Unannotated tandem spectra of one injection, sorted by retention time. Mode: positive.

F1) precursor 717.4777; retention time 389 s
717.4763:100 714.5337:8 715.4745:5 309.2790:4 133.0859:4 714.4765:4 715.3965:4 325.2740:4 89.0630:4 696.4454:3 187.1433:3 323.2549:3 157.1259:3 581.3858:3 95.0850:3 326.2824:3 714.9782:3 655.4032:2 255.1882:2 421.2327:2 405.2932:2 527.2903:2

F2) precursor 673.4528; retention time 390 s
673.4493:100 671.4496:8 309.2765:7 177.1111:6 133.0839:6 89.0611:5 493.3032:4 670.3847:4 161.1385:4 87.0466:3 555.3713:3 451.2243:3 177.1658:3 165.0901:3 326.2766:3 667.4519:3 247.2040:3 433.2332:3 227.2061:3 671.3756:3 670.4570:3 310.3128:2

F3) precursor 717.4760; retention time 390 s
717.4749:100 309.2777:6 714.5178:5 133.1019:5 227.1999:4 715.4550:4 131.0835:4 121.0639:3 89.0592:3 291.2297:3 525.2990:3 325.2748:3 177.1148:3 687.8810:3 357.2889:3 193.0239:3 133.0846:3 163.1166:3 317.2568:3 526.2986:2 714.4577:2 419.2387:2

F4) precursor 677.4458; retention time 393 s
677.4429:100 675.4614:22 674.4481:13 675.4188:9 133.0884:4 674.3864:4 89.0610:4 675.9253:4 673.4514:4 675.8825:3 326.2106:3 463.2599:3 241.2213:2 177.1092:2 499.2953:2 635.3848:2 559.3267:2 339.0778:2 319.2498:2 254.1445:2 631.4042:2 657.3390:2

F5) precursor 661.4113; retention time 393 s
661.4103:100 659.3902:13 133.0874:7 658.4562:5 227.2093:5 171.1371:5 172.1329:4 228.2062:4 143.1101:3 642.4842:3 510.3121:3 659.4720:3 217.1978:3 180.0980:3 350.2798:3 234.9911:3 89.0625:3 659.0585:3 370.2502:2 134.1084:2 658.3875:2 287.1641:2

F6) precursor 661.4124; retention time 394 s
661.4119:100 227.1998:6 658.4658:6 659.4136:4 659.5018:3 89.0561:3 133.0839:3 659.4659:3 574.0864:2 143.1068:2 385.4023:2 289.2243:2 234.0553:2 363.0963:2 529.3796:2 479.2956:2 323.2516:2 648.7185:2 171.1368:2 324.8364:2 603.3585:2 166.0873:2

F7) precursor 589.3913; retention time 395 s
589.3916:100 587.4001:11 586.4014:6 587.8538:5 235.1547:4 512.9583:3 147.0794:3 473.2822:3 585.4107:3 261.2212:3 242.2164:3 310.3073:3 587.2529:3 569.4240:3 583.0241:3 133.0878:3 163.1584:3 587.1745:2 586.4403:2 121.0696:2 219.1352:2 144.1075:2

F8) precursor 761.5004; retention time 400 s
761.5004:100 758.5551:3 227.1980:3 757.5538:3 309.2804:2 89.0591:2 133.0873:2 308.2726:2 325.2751:2 759.4955:2 123.1165:2 177.1134:2 221.1393:2 145.0996:1 248.3001:1 401.2116:1 117.0888:1 147.0825:1 353.2449:1 310.2882:1 135.1145:1 183.1394:1

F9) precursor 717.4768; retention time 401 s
717.4755:100 419.2239:4 310.2775:2 307.2590:2 714.5312:2 221.1406:2 325.2784:1 243.1505:1 227.2036:1 684.5270:1 146.1008:1 255.2324:1 263.2374:1 326.2749:1 421.2716:1 133.0984:1 289.2702:1 339.1652:1 353.2122:1 417.3261:1 664.6355:1 582.8295:1

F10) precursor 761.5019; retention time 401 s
761.5024:100 133.0864:4 759.5660:3 585.3538:3 89.0627:3 759.4612:3 757.5522:3 758.5466:2 228.2046:2 758.4740:2 308.2672:2 124.0777:2 287.1842:2 443.3206:2 326.2783:2 705.3823:2 525.3264:2 177.1111:2 526.3347:2 503.3406:1 109.0725:1 123.0141:1

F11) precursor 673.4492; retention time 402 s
673.4493:100 227.2047:2 255.2311:2 375.1999:2 133.0862:2 670.4149:1 671.4147:1 670.9645:1 187.1532:1 597.3798:1 243.2086:1 221.1641:1 309.2856:1 449.2113:1 96.0907:1 635.4672:1 93.0708:1 289.1994:1 670.5002:1 186.0640:1 616.3428:1 669.9059:1

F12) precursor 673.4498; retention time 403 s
673.4504:100 89.0594:4 227.2028:4 133.0849:3 87.0463:3 173.1340:3 309.2829:2 670.3746:2 670.5018:2 603.3723:2 255.2327:2 375.2009:2 109.1011:2 346.2224:2 635.4587:2 671.4285:2 371.2897:1 645.0790:1 338.2433:1 623.3230:1 183.1378:1 325.2678:1

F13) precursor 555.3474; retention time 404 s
227.2017:100 555.3444:46 255.2329:28 228.2038:12 256.2361:5 509.3626:5 89.0592:5 553.3520:4

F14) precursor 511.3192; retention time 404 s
511.3193:100 255.2320:81 227.2011:34 256.2352:19 133.0866:16 89.0611:12 177.1125:9 228.2016:6 508.8330:4 500.8263:4 500.3334:3 211.2074:3

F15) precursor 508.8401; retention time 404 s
255.2324:100 227.2008:45 256.2361:16 133.0860:14 89.0596:13 500.8313:6 177.1138:6 500.3391:6 228.2032:6 211.2029:4

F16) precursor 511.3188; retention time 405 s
511.3198:100 227.2012:73 255.2325:72 89.0604:10 228.2078:10 256.2362:9 133.0862:9 500.3295:4 465.3455:4 508.8443:4

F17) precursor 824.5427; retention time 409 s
824.5424:100 255.2329:3 256.2361:3 595.3310:2 820.5886:2

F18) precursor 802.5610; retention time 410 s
255.2329:100 256.2361:18 133.0863:8 802.5628:8 89.0605:6

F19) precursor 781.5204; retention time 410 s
779.5131:100 781.5203:11

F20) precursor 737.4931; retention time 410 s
735.4871:100 737.4941:11

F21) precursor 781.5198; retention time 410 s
779.5130:100 781.5198:11

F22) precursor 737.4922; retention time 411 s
735.4866:100 737.4929:10

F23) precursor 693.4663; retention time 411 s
691.4606:100 693.4670:10

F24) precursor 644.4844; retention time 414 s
255.2328:100 642.4789:47 256.2358:17 625.4521:13 89.0601:5 626.4551:5 133.0865:4

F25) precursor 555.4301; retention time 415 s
255.2329:100 256.2363:19 537.4000:14 555.4308:6 538.4037:5

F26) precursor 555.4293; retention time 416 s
255.2326:100 256.2356:17 537.3995:14 555.4281:6 538.4032:5

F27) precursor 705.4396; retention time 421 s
563.3047:100 705.4370:100 547.3101:82 702.4456:52 564.3044:28 447.2220:26 701.4467:26 375.1972:20 548.3081:19 703.4529:17 475.2535:13 227.2017:12 329.1569:10 200.1367:10 241.1026:9 331.1707:8 549.3108:8 287.1429:7 347.1751:7 503.2783:6 243.1202:6 199.1370:6

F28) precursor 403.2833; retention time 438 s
403.2824:100 354.1889:10 401.3607:10 135.1187:7 227.2030:6 296.3012:6 173.1364:5 363.1600:5 283.2652:5 123.1176:5 401.1667:5 397.1740:5 328.1786:4 401.2924:4

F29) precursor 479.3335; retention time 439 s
479.3334:100 283.2649:87 89.0616:39 133.0877:24 284.2702:13 177.1104:10 80.0562:8 98.9829:6 477.3423:5 162.1264:5 199.1300:4 96.9194:4 221.1450:4 407.8314:4 137.1341:4 188.1537:4 270.2875:4 277.0915:4 420.2252:4 323.3104:4

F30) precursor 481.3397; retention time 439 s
283.2637:100 284.2661:24 89.0601:23 133.0874:20 177.1141:13 479.3347:7

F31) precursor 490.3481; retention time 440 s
283.2636:100 284.2664:17 89.0610:9 133.0857:6 239.2413:5 488.2918:5

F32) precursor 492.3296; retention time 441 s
283.2636:100 284.2673:21 89.0607:9 133.0894:9 177.1101:6 144.0770:4

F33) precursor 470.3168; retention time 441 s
283.2641:100 284.2682:17 470.3232:13 133.0864:8 89.0607:6 239.2453:5 377.2131:5

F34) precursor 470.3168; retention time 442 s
283.2643:100 284.2681:24 470.3160:12 239.2364:12 133.0882:9 89.0601:6 285.2735:5 166.0921:5

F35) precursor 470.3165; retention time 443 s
283.2638:100 284.2688:15 89.0599:12 470.3178:9 177.1125:6 239.2365:6 188.1040:5

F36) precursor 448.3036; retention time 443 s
283.2621:100 284.2637:31 171.1402:14 239.2386:13 121.1018:8 255.2371:8 133.0846:6 97.1044:6 89.0589:6 177.1109:4 240.2513:4 272.1292:4

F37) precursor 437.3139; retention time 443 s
283.2643:100 133.0863:22 89.0599:18 284.2679:14 177.1148:12 98.9850:7 221.1374:7

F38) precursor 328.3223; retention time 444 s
328.3202:100 326.3774:16 310.3079:16 286.3112:15 95.0867:14 326.2021:9 97.0885:9 311.2922:9 312.3233:7 89.0600:6 186.2177:6 111.1153:6 109.0931:5 191.1801:5 95.0148:4

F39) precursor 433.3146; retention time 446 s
255.2316:100 256.2351:15 98.9884:12 199.1751:8 85.1045:7 180.9829:7 195.1312:6 182.9863:6 306.0531:5 273.2030:4 241.1203:4

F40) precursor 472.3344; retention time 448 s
309.2782:100 133.0876:50 469.3116:48 177.1110:34 310.2796:22 221.1444:12 89.0599:12 87.0459:10 234.1686:10 125.0952:9 246.1720:9 470.3145:9 80.0558:8 251.0500:8 322.3083:8 146.0641:8 135.1202:7 309.1805:7 453.2837:7 183.9905:6 237.1531:6 408.2861:6

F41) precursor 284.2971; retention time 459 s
284.2937:100 85.1039:7 247.2532:6 197.1870:5 267.2289:5 89.0594:4 181.1446:3 83.0487:3 173.1328:3 81.0723:3

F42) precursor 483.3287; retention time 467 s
481.3538:100 483.3301:78 480.3354:5 480.5369:5 481.4962:5 117.0944:5 194.1194:4

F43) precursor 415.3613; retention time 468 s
151.0761:100 191.1068:25 205.1254:13 177.0904:12 309.2792:11 415.3565:10 119.0845:8 176.0850:8 192.1048:6 310.2797:6 85.1020:6 173.0944:6 413.2464:6 273.2096:5 180.0645:5 97.1030:4 133.0341:4 85.0677:4 161.1148:4 341.2975:4

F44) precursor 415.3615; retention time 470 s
151.0760:100 152.0812:15 111.1190:12 191.1048:11 123.0795:10 165.1250:7 397.3526:6 121.0989:6 89.0548:6 166.0937:6 95.0503:6 372.3221:6 289.2185:5 309.2890:5 139.1447:5 183.1128:5 302.2529:4

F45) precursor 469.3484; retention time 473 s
469.3496:100 311.2956:12 171.1364:11 466.5314:9 227.2015:9 467.2958:7 79.0236:4 323.2774:4 79.0522:4 341.2916:4 467.3473:4 283.1823:4 453.1762:4 149.1320:3 233.1414:3 189.1659:3 275.2459:3 348.0745:3 466.2690:3 95.0841:3 359.0011:3 221.1281:3

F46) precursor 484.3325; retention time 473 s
311.2940:100 171.1360:27 312.2998:23 482.3938:20 232.1297:14 227.2032:14 206.1235:13 482.2982:11 220.7524:11 482.3563:10 111.0855:9 172.1444:9 481.2974:9 177.1139:8 214.1611:8 95.0846:8 249.2637:8 349.1889:8 464.3970:8 313.2742:8 132.0186:7 133.0876:7

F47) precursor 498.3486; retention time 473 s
311.2951:100 133.0864:31 312.2986:28 89.0601:19 495.3251:17 177.1125:15 495.8262:11 498.3489:10 313.3060:6 496.3281:5 87.0430:4

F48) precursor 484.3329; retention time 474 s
311.2944:100 312.2947:18 171.1418:15 482.3905:8 267.2716:6 227.1984:5 313.2988:5 89.0624:5 109.1026:4 464.2770:4 81.0697:4 87.0450:4

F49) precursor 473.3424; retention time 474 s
311.2951:100 133.0857:23 89.0597:21 312.2964:19 177.1134:17 470.3551:10 471.3280:8 171.1359:8 227.1989:7 221.1395:7 313.3046:5 199.1727:5

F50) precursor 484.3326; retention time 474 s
311.2956:100 312.2981:29 89.0611:7 482.3984:6 267.2712:5 177.1131:5 268.2758:4 123.1181:4

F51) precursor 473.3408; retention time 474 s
311.2955:100 89.0601:21 312.2982:20 133.0864:16 177.1140:11 155.0994:6

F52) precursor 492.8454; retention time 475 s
311.2945:100 133.0874:23 89.0596:19 312.2983:15 177.1126:7 221.1402:4

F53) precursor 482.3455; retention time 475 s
311.2951:100 312.2999:16 89.0608:9 267.2714:7 144.0796:5

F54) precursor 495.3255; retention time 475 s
311.2952:100 495.3227:82 312.2986:24 133.0863:19 89.0607:18 177.1133:9 221.1369:4

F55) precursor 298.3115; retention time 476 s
298.3095:100 256.2676:48 97.1016:15 296.2964:6 238.2542:5 257.2630:5 146.1054:5

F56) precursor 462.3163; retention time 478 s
283.2639:100 311.2924:62 89.0584:22 284.2688:20 312.2945:19 144.0792:14 269.2772:14 267.2364:10 239.1350:9 318.2016:9 222.2269:8 437.1770:8 99.1161:8 134.0889:8 163.1500:8 90.0640:8 441.2696:8 437.0859:7 132.0996:7 153.0878:7 177.1108:7 300.1910:7

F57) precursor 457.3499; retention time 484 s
311.2941:100 312.3075:27 166.0848:11 309.2877:7 135.0894:7 313.2983:6 165.0947:6 191.0947:5 454.3157:5 199.1658:5 336.3431:5 130.0907:5 133.0833:5 163.1464:5 173.0156:5 203.1789:5 127.9258:4 86.0956:4 299.2690:4

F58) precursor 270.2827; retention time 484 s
270.2815:100 239.2605:6 253.2702:5

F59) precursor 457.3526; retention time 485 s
311.2944:100 457.3466:52 312.2964:29 120.0801:23 100.0771:10 180.0457:9 177.1683:9 273.2135:8 159.1010:8 166.0910:7 167.0888:7 405.3549:7 100.1213:7 129.0583:7 356.3267:7 438.3466:7 455.1063:6 85.1039:6 123.1004:5

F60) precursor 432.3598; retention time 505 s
191.1051:100 98.9847:92 432.3611:57 164.0833:25 163.0726:20 151.0733:17 198.9910:16 414.3335:14 189.0940:14 413.2866:12 386.2567:11 430.2808:11 96.0869:11 97.0989:10 135.1213:10 430.4038:9 430.3232:9 271.1650:9 153.0787:8 214.9820:8 145.0656:8 152.0259:8

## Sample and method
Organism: Homo sapiens
Mass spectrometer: maXis
Study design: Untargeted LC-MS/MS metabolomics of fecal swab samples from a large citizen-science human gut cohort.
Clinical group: unhealthy (not otherwise specified)
Extract: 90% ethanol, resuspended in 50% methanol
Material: feces
Project: AmericanGut3K dataset
